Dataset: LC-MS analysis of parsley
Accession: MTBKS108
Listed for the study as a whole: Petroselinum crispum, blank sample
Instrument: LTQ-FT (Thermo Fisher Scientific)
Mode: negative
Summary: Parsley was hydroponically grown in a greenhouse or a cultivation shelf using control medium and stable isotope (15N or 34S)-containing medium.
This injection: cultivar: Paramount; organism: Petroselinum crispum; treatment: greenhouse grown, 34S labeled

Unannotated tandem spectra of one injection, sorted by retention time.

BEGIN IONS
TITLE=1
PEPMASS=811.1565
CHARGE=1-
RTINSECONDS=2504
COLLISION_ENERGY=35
763.905 4
763.709 4
763.244 6
752.300 5
736.657 20
710.742 4
650.473 5
649.373 5
649.177 100
648.496 5
643.100 4
630.526 6
630.360 4
630.221 6
625.320 4
625.205 4
560.172 5
560.093 4
559.711 5
552.499 24
526.188 41
525.860 4
519.116 28
519.054 5
493.130 4
477.039 4
444.145 4
356.332 4
333.119 17
315.051 46
300.027 20
299.996 5
288.923 7
288.081 5
287.945 4
255.975 4
END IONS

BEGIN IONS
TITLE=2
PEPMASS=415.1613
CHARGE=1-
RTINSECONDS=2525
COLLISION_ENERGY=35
409.316 2
397.178 18
397.113 7
397.055 3
396.272 2
396.177 100
395.702 2
394.681 2
394.652 3
384.415 3
382.775 2
379.866 2
371.099 16
371.031 3
356.406 2
334.857 11
334.816 2
315.722 8
315.657 3
315.070 4
314.955 3
283.236 3
276.257 6
198.924 3
195.238 2
195.229 2
174.989 2
153.020 5
149.046 12
146.074 2
146.066 2
146.047 3
122.007 3
116.081 3
115.912 4
113.080 2
END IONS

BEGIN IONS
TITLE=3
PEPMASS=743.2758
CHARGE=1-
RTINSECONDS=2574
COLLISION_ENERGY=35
736.684 100
717.707 19
717.551 15
708.118 15
641.725 22
636.603 18
587.464 17
581.761 21
580.931 32
570.554 22
563.172 44
556.878 18
552.690 22
526.206 87
502.288 52
496.460 15
439.881 22
432.389 19
422.359 14
408.457 17
402.177 16
380.243 15
373.007 18
308.214 19
306.804 18
296.878 15
238.066 19
238.022 16
234.238 14
230.218 29
222.176 21
220.120 19
219.246 15
212.145 14
203.077 14
198.900 16
END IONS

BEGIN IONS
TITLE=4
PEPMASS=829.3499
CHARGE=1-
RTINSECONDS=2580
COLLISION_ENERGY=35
783.301 20
778.283 26
778.129 20
747.439 18
736.772 20
736.670 67
684.254 15
683.999 15
683.673 18
649.651 19
613.618 15
552.570 16
552.508 100
546.904 25
534.201 19
526.201 68
485.559 14
484.353 18
459.776 15
459.716 16
436.738 27
436.676 16
436.462 16
425.005 15
404.430 16
404.393 14
381.066 22
342.387 14
342.278 15
295.965 16
295.898 21
271.324 13
237.957 14
END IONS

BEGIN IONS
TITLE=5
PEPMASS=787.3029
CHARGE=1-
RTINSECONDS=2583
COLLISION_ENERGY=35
775.504 26
775.384 29
774.825 25
774.292 25
769.130 25
768.978 22
761.646 26
761.522 30
760.724 22
736.663 78
593.654 23
593.400 29
552.507 65
552.109 28
549.797 31
534.780 29
534.426 22
530.537 23
526.197 100
510.579 25
502.281 63
482.091 22
482.032 22
420.112 31
406.127 23
405.958 30
384.414 22
382.709 26
367.660 23
367.024 22
366.968 31
366.907 33
306.951 52
276.257 60
269.875 24
248.205 26
END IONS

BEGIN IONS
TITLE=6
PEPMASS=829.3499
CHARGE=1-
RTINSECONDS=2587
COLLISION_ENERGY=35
739.722 25
736.655 77
736.288 28
725.150 15
724.992 15
690.124 20
653.168 16
608.100 20
607.939 17
607.277 25
581.789 20
576.774 15
576.319 30
552.724 18
552.482 27
537.518 25
537.460 15
483.863 20
480.480 18
480.435 100
480.377 15
461.455 31
422.286 16
388.251 17
384.802 21
356.393 15
277.838 20
267.288 31
244.188 15
END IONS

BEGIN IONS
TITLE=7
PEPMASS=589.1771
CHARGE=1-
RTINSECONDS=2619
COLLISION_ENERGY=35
581.228 5
575.057 11
552.499 24
526.194 40
526.101 6
525.987 5
502.273 17
480.440 36
480.363 8
479.572 5
479.423 5
464.283 9
464.212 8
463.826 5
454.145 9
450.170 16
441.781 5
433.168 6
433.124 25
432.123 100
431.120 38
414.113 27
413.901 5
413.111 20
409.125 5
408.887 6
381.077 5
380.900 7
362.188 5
352.666 5
336.322 5
315.724 14
295.154 6
261.259 6
175.850 6
151.093 4
END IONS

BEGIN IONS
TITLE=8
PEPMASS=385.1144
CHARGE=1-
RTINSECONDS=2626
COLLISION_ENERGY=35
267.072 100
249.062 5
END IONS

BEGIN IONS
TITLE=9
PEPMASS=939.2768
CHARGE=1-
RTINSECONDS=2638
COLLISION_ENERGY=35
924.987 13
866.512 14
789.830 13
789.319 40
769.013 10
736.695 76
581.497 11
581.433 11
580.951 12
552.526 78
526.212 100
480.480 17
480.436 25
460.427 17
442.087 9
418.158 10
381.101 11
352.738 13
315.732 36
272.007 9
END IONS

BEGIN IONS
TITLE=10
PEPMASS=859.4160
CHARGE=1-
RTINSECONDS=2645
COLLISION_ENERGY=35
841.409 100
823.398 10
822.348 3
789.314 10
703.040 3
702.792 3
690.396 3
683.387 67
683.134 3
682.373 22
681.369 10
681.025 3
664.156 4
560.258 3
552.528 9
552.239 4
527.548 3
527.443 4
526.272 4
526.219 31
526.085 4
521.334 39
520.316 9
519.323 7
508.049 3
480.587 3
480.461 22
382.986 4
381.126 4
381.044 4
358.267 6
355.751 3
321.774 3
319.786 5
300.317 4
269.204 3
END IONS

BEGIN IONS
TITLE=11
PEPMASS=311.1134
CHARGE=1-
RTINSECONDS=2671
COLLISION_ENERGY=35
293.087 84
291.943 33
277.319 28
277.188 32
268.036 81
251.092 100
240.224 45
240.215 34
240.172 30
194.863 36
116.957 48
93.967 32
87.897 30
78.104 38
END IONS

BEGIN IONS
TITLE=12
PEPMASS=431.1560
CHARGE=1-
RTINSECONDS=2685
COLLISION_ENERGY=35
409.121 32
402.443 39
402.421 34
402.337 35
402.256 47
380.784 44
370.987 35
350.050 57
334.860 100
315.726 89
290.078 43
248.165 34
247.105 34
247.072 34
247.056 39
240.258 48
240.230 33
208.899 41
200.766 33
200.103 45
157.133 30
138.963 57
133.952 36
133.935 39
133.137 43
122.057 29
END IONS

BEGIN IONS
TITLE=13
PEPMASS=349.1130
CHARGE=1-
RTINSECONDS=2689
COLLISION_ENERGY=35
349.113 14
331.102 7
305.123 8
268.163 2
267.160 100
223.170 6
205.160 5
155.108 13
END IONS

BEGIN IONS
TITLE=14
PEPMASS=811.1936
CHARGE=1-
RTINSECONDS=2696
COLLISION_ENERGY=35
767.208 100
736.671 10
638.797 5
638.519 4
581.680 5
581.496 4
565.573 4
552.496 28
480.433 28
442.105 4
385.151 4
385.056 5
384.437 5
366.183 5
366.106 4
366.004 4
313.988 6
306.163 5
306.110 5
306.006 4
305.955 5
296.932 5
260.246 4
248.966 6
248.953 4
243.160 4
243.121 5
238.027 5
231.753 4
231.740 3
END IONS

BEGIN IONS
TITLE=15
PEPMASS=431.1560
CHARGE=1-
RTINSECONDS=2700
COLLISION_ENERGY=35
419.115 60
412.350 34
412.227 58
408.129 41
406.885 33
406.763 43
406.692 32
396.011 66
334.863 100
333.358 34
333.302 35
263.100 84
234.992 38
209.197 39
205.215 37
202.034 36
202.009 36
176.888 58
176.878 56
172.051 39
149.085 41
149.080 45
116.940 32
116.935 44
END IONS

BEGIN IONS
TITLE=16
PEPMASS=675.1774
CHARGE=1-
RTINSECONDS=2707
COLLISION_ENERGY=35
649.798 15
645.023 26
581.655 21
552.493 100
525.910 15
480.442 31
480.417 37
454.505 15
454.457 14
454.297 19
444.778 16
409.220 15
396.406 23
396.263 14
346.899 16
346.795 15
346.684 22
334.842 44
315.715 26
306.754 19
241.298 18
232.287 17
194.141 19
END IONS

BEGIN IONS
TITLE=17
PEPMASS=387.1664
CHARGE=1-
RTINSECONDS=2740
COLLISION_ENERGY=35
359.244 11
359.199 6
358.981 7
358.904 6
345.154 70
334.860 17
327.144 100
315.724 25
230.217 13
225.112 18
209.770 9
160.972 7
155.857 9
138.168 8
138.058 12
138.043 8
118.931 15
118.844 7
111.905 6
111.896 6
END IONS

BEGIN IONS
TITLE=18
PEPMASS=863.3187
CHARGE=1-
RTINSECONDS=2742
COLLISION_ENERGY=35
852.166 14
830.796 36
742.468 14
630.654 21
630.509 18
629.255 15
624.638 17
624.221 19
624.089 14
619.872 17
607.709 17
581.301 12
552.521 31
526.227 32
516.538 25
486.481 14
486.341 15
486.268 20
480.447 100
473.228 14
445.811 22
445.759 23
443.381 18
443.165 16
430.796 17
398.791 17
357.419 21
356.394 14
259.944 17
259.894 14
253.240 13
END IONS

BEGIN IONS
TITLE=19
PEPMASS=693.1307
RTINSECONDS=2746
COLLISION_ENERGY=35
690.778 26
661.252 42
650.131 16
650.007 100
605.333 25
580.996 17
552.725 15
552.508 50
552.402 19
526.374 19
526.083 21
522.516 22
514.830 20
514.492 15
502.464 17
502.415 15
459.272 17
451.535 15
451.319 23
451.267 16
334.857 64
315.723 40
295.351 16
295.244 30
290.703 16
245.951 22
195.866 15
END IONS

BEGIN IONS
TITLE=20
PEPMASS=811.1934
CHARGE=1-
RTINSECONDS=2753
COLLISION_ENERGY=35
771.617 4
768.058 4
767.206 100
765.984 4
765.644 3
736.657 16
725.309 3
667.885 3
613.682 4
586.567 3
586.494 5
581.684 3
522.394 3
480.438 21
460.424 9
451.456 4
424.259 3
409.291 3
408.431 3
408.385 3
344.217 3
334.851 15
333.688 4
331.660 3
327.394 4
315.716 5
315.687 3
306.174 3
297.751 4
282.992 3
282.977 3
276.803 4
253.713 4
214.866 5
213.108 4
213.086 5
END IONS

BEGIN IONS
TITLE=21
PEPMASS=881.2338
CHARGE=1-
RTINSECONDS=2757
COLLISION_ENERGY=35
809.459 20
808.885 19
792.240 17
736.676 62
649.537 19
647.186 18
647.019 21
626.747 26
626.394 15
618.998 38
614.067 15
613.995 16
552.522 41
480.443 100
476.782 28
476.444 19
470.928 16
373.923 18
373.889 15
373.801 16
352.965 18
352.908 18
334.856 72
329.982 16
256.058 25
END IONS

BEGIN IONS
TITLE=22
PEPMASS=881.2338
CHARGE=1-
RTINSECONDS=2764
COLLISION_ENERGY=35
849.075 26
848.668 19
848.527 25
788.695 27
736.685 100
691.707 18
691.590 23
690.750 18
690.018 20
650.232 19
615.662 21
615.561 18
615.479 25
613.880 34
593.539 17
581.739 23
581.624 60
581.055 29
580.932 19
526.071 18
493.241 19
492.923 20
480.445 87
461.254 41
381.034 33
284.833 32
270.138 24
270.120 17
270.093 17
262.252 20
257.225 18
246.911 20
246.208 23
240.289 16
240.253 19
END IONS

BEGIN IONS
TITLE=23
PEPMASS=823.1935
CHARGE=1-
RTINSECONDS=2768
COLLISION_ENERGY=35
789.269 68
765.825 16
765.378 20
764.996 17
736.658 100
735.548 18
734.058 23
725.870 23
721.351 20
706.718 22
706.399 17
706.285 26
649.789 24
614.099 23
613.771 17
581.458 26
525.920 25
525.571 17
480.435 81
441.007 22
435.341 23
435.250 15
435.178 19
426.188 19
425.002 39
413.698 17
413.483 15
380.971 17
374.984 17
374.933 15
334.850 85
263.253 19
258.209 17
254.115 20
249.899 15
227.175 17
END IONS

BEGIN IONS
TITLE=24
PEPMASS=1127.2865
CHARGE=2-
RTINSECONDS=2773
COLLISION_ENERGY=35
1991.734 43
1987.994 52
1986.858 19
1886.429 16
1885.734 13
1841.628 37
1840.173 12
1286.490 27
1133.926 14
1104.996 62
921.168 13
920.819 47
736.669 44
735.363 22
735.166 13
702.091 22
636.723 12
636.506 19
613.978 11
581.871 12
552.501 100
541.258 21
526.338 16
526.248 17
521.306 12
521.231 22
508.401 15
491.559 13
325.914 11
308.332 15
END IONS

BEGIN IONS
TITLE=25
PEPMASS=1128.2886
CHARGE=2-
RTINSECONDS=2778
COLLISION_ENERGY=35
1988.154 13
1848.457 6
1847.006 7
1845.768 8
1844.946 5
1841.634 8
1684.651 7
1682.929 5
1682.157 7
1580.096 6
1579.855 5
1578.504 8
1448.195 5
1447.647 6
1402.934 10
1197.286 5
1116.260 10
1105.005 15
948.902 7
920.830 13
736.683 21
571.984 6
564.144 67
563.351 5
563.140 100
526.286 8
526.157 5
480.446 35
467.923 5
467.687 8
405.529 6
353.481 9
334.863 10
332.350 5
315.724 17
315.681 6
END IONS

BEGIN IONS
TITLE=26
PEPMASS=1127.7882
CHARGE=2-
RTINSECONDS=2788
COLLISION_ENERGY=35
1991.787 33
1991.356 32
1988.729 29
1988.090 41
1986.475 22
1816.910 20
1816.171 13
1690.197 41
1640.258 20
1639.430 22
1104.162 14
1103.926 14
738.559 15
738.246 14
736.707 100
736.416 15
736.303 17
656.946 21
632.182 24
631.956 22
623.066 20
589.395 21
552.533 60
546.859 14
546.661 17
546.424 14
546.210 17
502.299 51
480.458 32
476.679 17
430.384 25
396.509 16
395.644 16
389.641 16
389.370 14
389.302 24
END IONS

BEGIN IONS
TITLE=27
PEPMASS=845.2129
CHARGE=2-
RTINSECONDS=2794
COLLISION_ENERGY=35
1559.980 14
1558.841 17
1425.280 18
1381.227 82
1380.416 16
1149.319 14
1105.025 62
850.458 14
827.434 75
827.086 19
826.420 100
789.285 41
736.673 53
699.640 14
699.257 14
699.151 14
698.217 14
669.403 33
654.652 14
653.965 17
649.921 15
554.250 14
552.517 30
550.645 15
502.289 49
480.444 58
442.068 18
409.358 18
366.084 14
344.688 14
338.119 14
334.865 28
315.725 46
306.852 29
306.786 14
278.558 14
END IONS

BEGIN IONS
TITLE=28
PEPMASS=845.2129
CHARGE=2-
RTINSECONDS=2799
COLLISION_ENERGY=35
1643.150 29
1640.051 23
1638.540 26
1614.827 36
1422.808 28
1422.282 27
1396.833 23
1381.207 100
1319.945 27
1318.729 23
1314.569 23
1276.439 28
1191.783 30
1004.513 79
961.849 27
827.434 99
763.743 24
669.406 45
649.761 25
645.441 36
613.762 35
613.445 26
581.693 28
569.143 39
552.497 83
519.052 30
502.268 57
495.506 23
480.424 45
394.641 36
386.751 28
381.036 94
380.439 23
379.040 24
282.323 23
225.722 33
END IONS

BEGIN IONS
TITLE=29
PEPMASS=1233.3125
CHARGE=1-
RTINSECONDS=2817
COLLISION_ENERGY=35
778.109 16
777.910 16
759.104 24
758.711 33
755.502 26
736.639 100
690.814 16
614.077 17
552.484 54
535.759 21
525.934 20
502.254 37
480.422 59
422.492 19
422.431 20
334.841 69
END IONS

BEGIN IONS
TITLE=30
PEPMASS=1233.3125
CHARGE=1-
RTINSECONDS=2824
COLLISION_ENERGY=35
1227.758 58
1226.450 19
1226.208 25
1034.764 28
920.829 72
920.497 17
918.462 23
759.404 16
758.986 21
736.662 99
674.659 16
674.301 19
674.142 25
617.888 18
581.277 18
581.214 17
552.358 17
548.514 20
525.933 18
502.276 50
502.018 26
480.505 18
480.437 100
480.285 22
460.415 25
425.002 41
409.423 16
409.201 23
396.382 16
396.264 18
380.940 18
334.856 42
334.833 16
END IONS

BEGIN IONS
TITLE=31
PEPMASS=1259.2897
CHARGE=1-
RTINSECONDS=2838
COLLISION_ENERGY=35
1004.571 76
842.784 29
804.825 33
804.142 30
803.994 25
736.669 100
736.539 36
726.792 41
703.551 39
703.240 44
649.729 44
631.247 35
631.051 25
613.510 40
613.168 39
612.949 30
515.762 30
515.659 28
503.442 24
480.484 42
480.422 80
480.311 27
451.802 27
451.468 41
409.255 49
396.704 32
363.009 28
362.959 24
362.908 27
362.754 29
END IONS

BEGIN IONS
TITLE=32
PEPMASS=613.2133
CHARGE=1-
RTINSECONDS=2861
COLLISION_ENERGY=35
581.431 17
581.196 22
552.120 18
535.299 19
535.234 18
533.615 21
526.070 20
502.292 58
481.808 22
480.457 100
480.231 18
447.756 17
445.793 22
366.950 21
366.918 17
334.864 51
315.729 59
303.341 17
280.292 23
242.279 43
196.966 19
187.153 29
187.122 16
165.059 26
END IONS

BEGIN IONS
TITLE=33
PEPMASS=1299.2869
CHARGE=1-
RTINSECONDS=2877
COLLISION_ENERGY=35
1131.624 17
1042.793 16
1042.576 21
862.712 15
862.373 17
850.006 54
842.149 13
842.017 15
841.792 23
841.219 13
690.817 13
690.274 16
650.088 16
649.791 13
596.638 15
581.750 16
544.397 13
544.204 19
526.832 21
526.729 14
526.362 16
526.142 13
488.678 15
480.442 100
452.959 13
441.766 18
428.873 19
428.652 14
END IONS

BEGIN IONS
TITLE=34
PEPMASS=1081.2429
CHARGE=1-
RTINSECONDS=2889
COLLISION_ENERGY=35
1028.023 25
1004.564 69
911.646 17
910.620 23
850.021 61
849.537 18
771.386 15
770.377 21
737.403 21
737.168 20
736.693 100
736.233 23
708.003 28
649.583 20
643.985 20
643.895 18
636.846 24
636.750 18
556.271 17
556.159 19
555.870 17
526.067 16
525.980 16
480.451 78
479.248 21
428.757 35
425.746 25
425.013 41
416.696 34
334.862 39
322.991 21
320.968 18
315.769 22
315.726 39
313.237 16
310.281 19
END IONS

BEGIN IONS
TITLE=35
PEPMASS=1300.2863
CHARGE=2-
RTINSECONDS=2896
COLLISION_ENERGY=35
1832.856 13
1831.587 12
1718.974 11
1717.429 13
1542.958 32
1381.286 65
1335.987 16
1196.886 12
1196.343 13
1195.094 15
1139.426 15
954.631 15
858.504 12
857.814 11
857.524 11
750.518 15
736.712 65
649.687 12
649.140 15
628.903 24
605.151 100
585.710 15
581.334 11
526.244 25
480.582 11
480.470 84
470.904 11
459.461 20
409.290 36
402.775 11
401.235 12
368.366 23
356.512 12
END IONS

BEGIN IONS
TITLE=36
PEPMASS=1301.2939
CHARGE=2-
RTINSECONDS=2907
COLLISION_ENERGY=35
1256.304 4
1255.315 3
1212.318 5
1211.313 3
650.145 4
649.143 5
607.157 19
606.155 81
605.151 100
563.141 2
END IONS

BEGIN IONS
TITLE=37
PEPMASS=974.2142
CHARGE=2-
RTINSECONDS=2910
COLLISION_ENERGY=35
1692.384 51
1682.230 72
1659.869 39
1440.739 37
1272.224 50
1271.229 32
1164.547 36
1004.337 35
926.780 42
926.334 31
925.986 42
920.858 71
850.011 81
849.350 33
812.936 35
736.692 84
700.275 34
699.931 33
654.753 31
654.271 37
649.754 35
646.703 31
642.953 36
613.889 96
480.442 100
450.590 38
450.277 36
449.667 31
449.435 32
427.300 34
427.272 33
425.011 36
409.272 92
371.262 46
338.701 33
276.070 30
END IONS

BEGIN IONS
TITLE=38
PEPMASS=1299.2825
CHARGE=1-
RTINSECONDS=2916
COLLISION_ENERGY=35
1004.895 22
1004.558 29
1004.180 18
1002.322 20
893.725 24
893.028 24
850.005 77
767.142 27
766.653 27
690.627 100
660.872 27
649.896 17
613.895 85
613.423 25
533.879 17
533.814 18
526.305 19
526.262 18
504.374 21
504.226 26
502.109 18
442.048 17
440.745 18
439.387 19
435.841 17
END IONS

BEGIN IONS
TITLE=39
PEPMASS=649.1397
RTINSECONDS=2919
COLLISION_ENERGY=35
614.036 15
613.908 100
552.427 13
552.310 14
552.073 14
526.371 14
519.916 20
519.841 10
480.452 59
480.227 13
454.019 14
453.905 10
449.197 14
421.494 19
385.097 13
341.079 18
334.890 11
315.727 43
291.949 13
254.269 10
212.793 10
174.809 13
END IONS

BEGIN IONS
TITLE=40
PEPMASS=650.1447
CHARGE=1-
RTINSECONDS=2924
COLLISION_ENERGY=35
623.834 4
623.747 4
623.665 4
613.896 9
606.156 34
606.050 3
605.513 3
605.432 3
605.154 100
604.964 4
582.151 5
581.980 5
581.788 5
581.473 4
537.904 4
537.601 4
537.451 3
537.324 4
501.787 3
480.450 9
441.910 4
433.375 3
433.249 3
409.272 13
402.965 3
349.297 4
315.725 13
238.831 3
238.746 4
228.238 3
220.941 3
END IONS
